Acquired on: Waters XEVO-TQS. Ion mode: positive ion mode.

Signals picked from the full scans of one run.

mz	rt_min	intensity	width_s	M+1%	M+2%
714.629	0.23	2.9e7	6	-	-
760.393	0.25	3.3e7	59	-	-
734.023	0.27	3.3e7	18	-	-
535.927	0.29	2.9e7	10	-	-
760.521	0.30	2.8e7	11	-	-
714.821	0.38	3.0e7	9	-	-
714.501	0.38	2.9e7	11	-	-
686.467	0.48	3.1e7	17	-	-
834.191	0.48	3.1e7	17	-	-
686.723	0.55	3.2e7	13	-	-
760.521	0.57	2.7e7	8	-	-
760.457	0.61	3.1e7	10	-	-
487.539	0.69	3.3e7	43	-	-
714.693	0.70	3.0e7	43	-	-
714.821	0.70	3.0e7	7	-	-
612.285	0.70	2.7e7	7	-	-
326.310	0.74	3.1e7	16	-	-
239.839	0.76	3.2e7	24	-	-
240.031	0.78	3.3e7	58	-	-
686.595	0.84	3.1e7	34	-	-
686.467	0.86	3.1e7	24	-	-
686.659	0.86	3.0e7	19	-	-
709.061	0.88	3.5e7	14	-	-
834.191	0.88	2.8e7	8	-	-
239.903	0.89	3.3e7	43	-	-
535.863	0.91	3.0e7	35	-	-
760.585	0.91	2.8e7	7	-	-
535.735	0.97	3.0e7	16	-	-
515.701	1.01	3.1e7	29	-	-
240.287	1.03	3.3e7	41	-	-
535.991	1.05	2.9e7	9	-	-
686.787	1.09	3.1e7	10	-	-
535.863	1.10	3.0e7	11	-	-
686.531	1.10	3.0e7	23	-	-
612.221	1.12	3.2e7	30	-	-
714.629	1.12	3.0e7	11	-	-
714.565	1.22	3.0e7	13	-	-
714.757	1.22	2.9e7	13	-	-
714.949	1.22	2.8e7	7	-	-
714.693	1.22	2.8e7	11	-	-
714.821	1.24	3.1e7	5	-	-
326.310	1.24	2.9e7	22	-	-
362.537	1.26	3.1e7	14	-	-
387.883	1.28	2.2e7	5	-	-
239.839	1.29	2.9e7	10	-	-
331.431	1.29	2.8e7	6	-	-
388.011	1.29	2.3e7	5	-	-
239.903	1.31	2.9e7	11	-	-
240.351	1.31	2.9e7	8	-	-
388.139	1.31	2.3e7	5	-	-
459.633	1.35	3.0e7	25	-	-
149.016	1.41	1.3e8	25	-	-
148.952	1.41	1.3e8	25	-	-
148.888	1.41	1.3e8	25	-	-
452.592	1.41	1.3e8	21	-	-
453.040	1.41	1.3e8	21	-	-
452.976	1.41	1.3e8	21	-	-
452.912	1.41	1.3e8	21	-	-
452.848	1.41	1.3e8	21	-	-
452.720	1.41	1.3e8	21	-	-
452.784	1.41	1.3e8	21	-	-
149.272	1.41	1.1e8	18	-	-
149.336	1.41	5.1e7	19	-	-
149.208	1.43	1.3e8	21	-	-
149.144	1.43	1.3e8	24	-	-
149.080	1.43	1.3e8	24	-	-
148.824	1.43	1.3e8	25	-	-
148.760	1.43	1.3e8	25	-	-
148.696	1.43	1.3e8	24	-	-
148.632	1.43	1.3e8	24	-	-
148.504	1.43	1.3e8	23	-	-
453.296	1.43	1.3e8	14	-	-
453.232	1.43	1.3e8	17	-	-
148.568	1.43	1.3e8	23	-	-
453.168	1.43	1.3e8	18	-	-
453.104	1.43	1.3e8	19	-	-
452.400	1.43	1.3e8	18	-	-
452.464	1.43	1.3e8	18	-	-
452.528	1.43	1.3e8	19	-	-
452.656	1.43	1.3e8	21	-	-
452.336	1.43	1.3e8	7	-	-
148.440	1.43	1.3e8	19	-	-
453.360	1.43	1.3e8	7	-	-
415.021	1.43	1.3e8	6	-	-
414.893	1.43	1.2e8	6	-	-
415.085	1.43	1.2e8	6	-	-
414.957	1.43	1.2e8	6	-	-
414.765	1.43	1.2e8	6	-	-
415.149	1.43	1.2e8	6	-	-
414.829	1.43	1.2e8	6	-	-
414.701	1.43	1.1e8	6	-	-
414.637	1.43	1.1e8	6	-	-
453.424	1.43	1.1e8	7	-	-
414.573	1.43	1.1e8	6	-	-
415.213	1.43	1.0e8	6	-	-
453.488	1.43	1.0e8	6	-	-
454.000	1.43	9.4e7	7	-	-
453.872	1.43	9.3e7	7	-	-
414.509	1.43	9.2e7	6	-	-
453.744	1.43	8.9e7	7	-	-
453.936	1.43	8.9e7	7	-	-
453.616	1.43	8.8e7	6	-	-
453.808	1.43	8.7e7	7	-	-
453.680	1.43	8.6e7	7	-	-
453.552	1.43	8.6e7	10	-	-
415.277	1.43	8.2e7	6	-	-
414.445	1.43	8.1e7	6	-	-
454.064	1.43	8.1e7	6	-	-
454.128	1.43	7.4e7	7	-	-
452.272	1.43	7.1e7	8	-	-
415.341	1.43	6.7e7	8	-	-
148.376	1.43	6.5e7	23	-	-
454.192	1.43	6.4e7	7	-	-
454.256	1.43	5.8e7	8	-	-
454.320	1.43	5.5e7	5	-	-
833.359	1.43	3.8e7	9	-	-
610.621	1.45	5.7e7	13	-	-
760.073	1.45	3.6e7	11	-	-
694.276	1.45	3.5e7	8	-	-
240.287	1.50	5.1e7	10	-	-
240.159	1.50	5.1e7	11	-	-
240.095	1.50	4.9e7	11	-	-
240.351	1.50	4.9e7	7	-	-
240.031	1.50	4.7e7	11	-	-
239.903	1.50	4.7e7	10	-	-
239.839	1.50	4.6e7	9	-	-
305.572	1.50	4.5e7	9	-	-
239.967	1.50	4.4e7	13	-	-
239.775	1.50	4.2e7	7	-	-
240.415	1.50	3.7e7	7	-	-
388.331	1.50	3.2e7	7	-	-
239.647	1.50	3.2e7	7	-	-
240.223	1.52	5.0e7	10	-	-
362.537	1.52	4.6e7	11	-	-
239.711	1.52	4.1e7	7	-	-
388.139	1.52	3.0e7	6	-	-
734.023	1.62	3.2e7	8	-	-
750.536	1.90	3.2e7	25	-	-
750.344	1.90	2.4e7	11	-	-
833.551	1.92	4.5e7	104	-	-
535.607	1.92	2.6e7	15	-	-
834.831	1.92	2.4e7	8	-	-
832.399	1.94	5.3e7	111	-	-
833.423	1.94	4.5e7	102	-	-
833.359	1.94	4.4e7	103	-	-
833.295	1.94	4.4e7	105	-	-
833.871	1.94	4.3e7	103	-	-
833.615	1.94	4.3e7	101	-	-
833.103	1.94	4.1e7	103	-	-
834.127	1.94	3.4e7	43	-	-
750.408	1.94	2.6e7	18	-	-
831.182	1.94	2.5e7	14	-	-
733.575	1.96	5.2e7	104	-	-
833.167	1.96	4.4e7	102	-	-
833.935	1.96	4.1e7	89	-	-
833.999	1.96	3.7e7	87	-	-
751.048	1.96	2.9e7	22	-	-
734.087	1.96	2.9e7	25	-	-
686.659	1.96	2.9e7	45	-	-
834.703	1.96	2.6e7	19	-	-
733.703	1.98	4.6e7	99	-	-
733.767	1.98	4.4e7	94	-	-
733.831	1.98	4.1e7	77	-	-
733.959	1.98	3.9e7	85	-	-
733.895	1.98	3.8e7	93	-	-
734.023	1.98	3.3e7	34	-	-
714.821	1.98	3.3e7	21	-	-
750.728	1.98	3.2e7	30	-	-
750.856	1.98	3.2e7	27	-	-
714.629	1.98	3.1e7	24	-	-
714.885	1.98	3.1e7	19	-	-
760.393	1.98	3.0e7	43	-	-
686.787	1.98	2.7e7	31	-	-
714.309	1.98	2.6e7	7	-	-
327.206	1.98	2.4e7	9	-	-
831.311	2.00	4.6e7	107	-	-
833.487	2.00	4.6e7	102	-	-
833.231	2.00	4.4e7	107	-	-
833.679	2.00	4.4e7	102	-	-
831.247	2.00	3.7e7	73	-	-
834.063	2.00	3.7e7	72	-	-
694.340	2.00	3.5e7	37	-	-
760.521	2.00	2.9e7	35	-	-
750.472	2.00	2.9e7	25	-	-
760.841	2.00	2.9e7	31	-	-
714.949	2.00	2.9e7	14	-	-
832.911	2.02	4.7e7	115	-	-
833.807	2.02	4.4e7	101	-	-
834.191	2.02	3.8e7	46	-	-
686.403	2.02	3.6e7	55	-	-
750.664	2.02	3.2e7	26	-	-
834.319	2.02	3.1e7	26	-	-
760.649	2.02	3.0e7	38	-	-
750.984	2.02	2.9e7	23	-	-
535.735	2.02	2.7e7	19	-	-
715.013	2.02	2.6e7	14	-	-
834.511	2.02	2.6e7	23	-	-
834.575	2.02	2.6e7	22	-	-
834.639	2.02	2.5e7	19	-	-
833.743	2.04	4.5e7	102	-	-
712.261	2.04	4.1e7	98	-	-
834.255	2.04	3.3e7	35	-	-
750.792	2.04	3.2e7	30	-	-
714.565	2.04	3.0e7	17	-	-
694.404	2.04	2.7e7	23	-	-
833.039	2.06	4.4e7	103	-	-
757.193	2.06	3.5e7	46	-	-
714.501	2.06	3.2e7	22	-	-
714.757	2.06	3.1e7	26	-	-
714.373	2.06	2.9e7	13	-	-
751.112	2.06	2.8e7	24	-	-
687.043	2.06	2.6e7	8	-	-
709.061	2.08	3.9e7	55	-	-
760.713	2.08	3.2e7	35	-	-
686.915	2.08	2.7e7	34	-	-
694.468	2.08	2.7e7	19	-	-
760.905	2.08	2.6e7	18	-	-
760.969	2.08	2.6e7	23	-	-
535.543	2.08	2.5e7	9	-	-
832.975	2.09	4.5e7	104	-	-
694.276	2.09	4.0e7	79	-	-
750.920	2.09	3.4e7	29	-	-
714.693	2.09	3.2e7	22	-	-
535.799	2.09	2.7e7	19	-	-
535.863	2.09	2.7e7	19	-	-
535.991	2.09	2.5e7	14	-	-
834.447	2.09	2.5e7	19	-	-
515.701	2.11	3.8e7	35	-	-
714.437	2.11	3.3e7	17	-	-
760.585	2.11	2.9e7	41	-	-
686.467	2.11	2.9e7	38	-	-
750.600	2.13	3.5e7	29	-	-
515.765	2.13	2.9e7	10	-	-
535.927	2.13	2.7e7	22	-	-
459.633	2.15	4.2e7	23	-	-
609.213	2.15	3.1e7	27	-	-
487.603	2.17	3.1e7	10	-	-
712.325	2.17	3.1e7	35	-	-
459.697	2.17	2.7e7	8	-	-
326.630	2.19	3.7e7	81	-	-
686.531	2.19	3.2e7	43	-	-
834.383	2.19	2.7e7	25	-	-
612.221	2.21	3.2e7	33	-	-
535.671	2.21	2.7e7	22	-	-
760.457	2.23	3.1e7	38	-	-
686.595	2.23	3.0e7	34	-	-
686.723	2.23	2.9e7	37	-	-
327.078	2.25	4.0e7	74	-	-
326.694	2.25	3.9e7	80	-	-
686.851	2.27	2.8e7	34	-	-
326.502	2.28	4.4e7	106	-	-
326.950	2.30	4.0e7	111	-	-
327.142	2.30	3.5e7	75	-	-
326.310	2.30	3.1e7	19	-	-
362.537	2.32	3.4e7	9	-	-
359.465	2.36	5.2e7	54	-	-
327.206	2.38	2.9e7	19	-	-
239.839	2.40	3.1e7	13	-	-
240.351	2.48	3.1e7	15	-	-
287.715	2.55	4.2e7	14	-	-
287.651	2.55	3.7e7	11	-	-
288.291	2.57	5.0e7	15	-	-
288.227	2.59	5.0e7	15	-	-
288.355	2.59	4.9e7	15	-	-
287.779	2.59	4.6e7	14	-	-
288.099	2.61	5.8e7	15	-	-
288.035	2.61	5.7e7	14	-	-
288.163	2.61	5.3e7	15	-	-
287.971	2.61	5.3e7	16	-	-
287.907	2.61	5.1e7	17	-	-
287.843	2.61	4.9e7	16	-	-
288.419	2.61	4.0e7	11	-	-
287.587	2.63	3.0e7	7	-	-
694.340	2.68	2.9e7	9	-	-
686.595	2.68	2.9e7	7	-	-
326.822	2.76	3.9e7	80	-	-
757.193	2.80	3.5e7	15	-	-
760.329	2.87	3.4e7	73	-	-
760.073	2.91	4.5e7	106	-	-
760.137	2.91	4.3e7	109	-	-
760.201	2.95	3.9e7	103	-	-
760.265	2.95	3.7e7	89	-	-
760.009	3.01	4.7e7	109	-	-
326.758	3.05	3.9e7	99	-	-
326.822	3.07	3.9e7	10	-	-
326.438	3.08	4.1e7	94	-	-
686.403	3.08	3.8e7	37	-	-
487.475	3.10	4.8e7	91	-	-
609.213	3.12	6.1e7	65	-	-
326.886	3.12	4.0e7	112	-	-
326.630	3.12	3.9e7	18	-	-
459.633	3.12	3.9e7	25	-	-
326.694	3.12	3.5e7	14	-	-
513.589	3.14	4.9e7	83	-	-
535.927	3.18	6.7e7	48	-	-
239.967	3.18	4.7e7	66	-	-
240.287	3.18	4.7e7	59	-	-
612.349	3.18	4.4e7	34	-	-
612.285	3.20	5.0e7	50	-	-
362.537	3.20	4.1e7	48	-	-
612.413	3.20	3.8e7	13	-	-
327.014	3.20	3.8e7	111	-	-
327.078	3.20	3.6e7	17	-	-
612.733	3.20	3.6e7	7	-	-
686.339	3.22	4.3e7	99	-	-
326.374	3.22	4.0e7	89	-	-
240.223	3.24	5.1e7	65	-	-
240.031	3.24	4.6e7	66	-	-
536.439	3.24	3.5e7	14	-	-
535.351	3.26	4.7e7	33	-	-
831.247	3.26	3.9e7	22	-	-
536.055	3.27	6.0e7	47	-	-
612.157	3.27	6.0e7	80	-	-
535.415	3.27	5.3e7	41	-	-
536.119	3.27	5.3e7	39	-	-
536.311	3.27	4.3e7	29	-	-
536.247	3.27	4.3e7	32	-	-
535.991	3.29	6.8e7	49	-	-
535.863	3.29	6.5e7	50	-	-
535.799	3.31	6.7e7	48	-	-
536.183	3.31	5.1e7	41	-	-
535.479	3.33	5.8e7	46	-	-
487.539	3.33	4.1e7	80	-	-
535.607	3.37	6.2e7	45	-	-
135.959	3.39	9.7e7	7	-	-
136.023	3.39	9.5e7	7	-	-
135.831	3.39	9.3e7	7	-	-
135.767	3.39	9.0e7	6	-	-
136.151	3.39	9.0e7	6	-	-
135.703	3.39	9.0e7	7	-	-
135.895	3.39	9.0e7	7	-	-
136.087	3.39	8.8e7	7	-	-
135.575	3.39	7.7e7	5	-	-
136.215	3.39	7.7e7	5	-	-
535.671	3.39	6.9e7	45	-	-
535.543	3.39	6.1e7	46	-	-
612.221	3.39	5.7e7	72	-	-
239.903	3.39	4.4e7	66	-	-
827.662	3.41	1.3e8	7	-	-
827.726	3.41	1.3e8	7	-	-
827.598	3.41	1.3e8	7	-	-
827.790	3.41	1.3e8	7	-	-
827.854	3.41	1.3e8	7	-	-
827.918	3.41	1.3e8	6	-	-
827.534	3.41	1.2e8	7	-	-
827.470	3.41	1.2e8	6	-	-
827.982	3.41	1.2e8	7	-	-
828.046	3.41	1.1e8	6	-	-
827.406	3.41	1.1e8	6	-	-
828.110	3.41	1.1e8	5	-	-
827.342	3.41	1.0e8	6	-	-
828.174	3.41	9.5e7	7	-	-
828.238	3.41	9.3e7	6	-	-
827.278	3.41	8.5e7	7	-	-
828.302	3.41	8.4e7	5	-	-
828.366	3.41	8.1e7	5	-	-
828.622	3.41	8.0e7	5	-	-
535.735	3.41	6.5e7	50	-	-
240.095	3.43	4.6e7	67	-	-
751.560	3.45	1.3e8	7	-	-
751.816	3.45	1.3e8	7	-	-
751.752	3.45	1.3e8	7	-	-
751.880	3.45	1.3e8	7	-	-
751.688	3.45	1.3e8	7	-	-
751.944	3.45	1.3e8	7	-	-
240.159	3.45	4.5e7	69	-	-
753.032	3.47	1.3e8	5	-	-
752.968	3.47	1.3e8	5	-	-
752.904	3.47	1.3e8	5	-	-
752.840	3.47	1.3e8	6	-	-
751.240	3.47	1.3e8	6	-	-
751.304	3.47	1.3e8	6	-	-
751.368	3.47	1.3e8	9	-	-
751.432	3.47	1.3e8	7	-	-
751.496	3.47	1.3e8	7	-	-
752.776	3.47	1.3e8	5	-	-
751.624	3.47	1.3e8	7	-	-
752.648	3.47	1.3e8	5	-	-
752.584	3.47	1.3e8	5	-	-
752.520	3.47	1.3e8	5	-	-
752.456	3.47	1.3e8	5	-	-
752.392	3.47	1.3e8	6	-	-
752.328	3.47	1.3e8	6	-	-
752.264	3.47	1.3e8	6	-	-
752.200	3.47	1.3e8	6	-	-
752.136	3.47	1.3e8	7	-	-
752.072	3.47	1.3e8	7	-	-
752.008	3.47	1.3e8	7	-	-
751.176	3.47	1.3e8	5	-	-
733.319	3.52	5.0e7	16	-	-
714.437	3.54	1.3e8	38	-	-
714.949	3.54	1.3e8	38	-	-
714.501	3.54	1.3e8	39	-	-
714.885	3.54	1.3e8	39	-	-
714.821	3.54	1.3e8	40	-	-
714.757	3.54	1.3e8	39	-	-
714.693	3.54	1.3e8	40	-	-
714.629	3.54	1.3e8	39	-	-
714.565	3.54	1.3e8	40	-	-
715.013	3.56	1.3e8	36	-	-
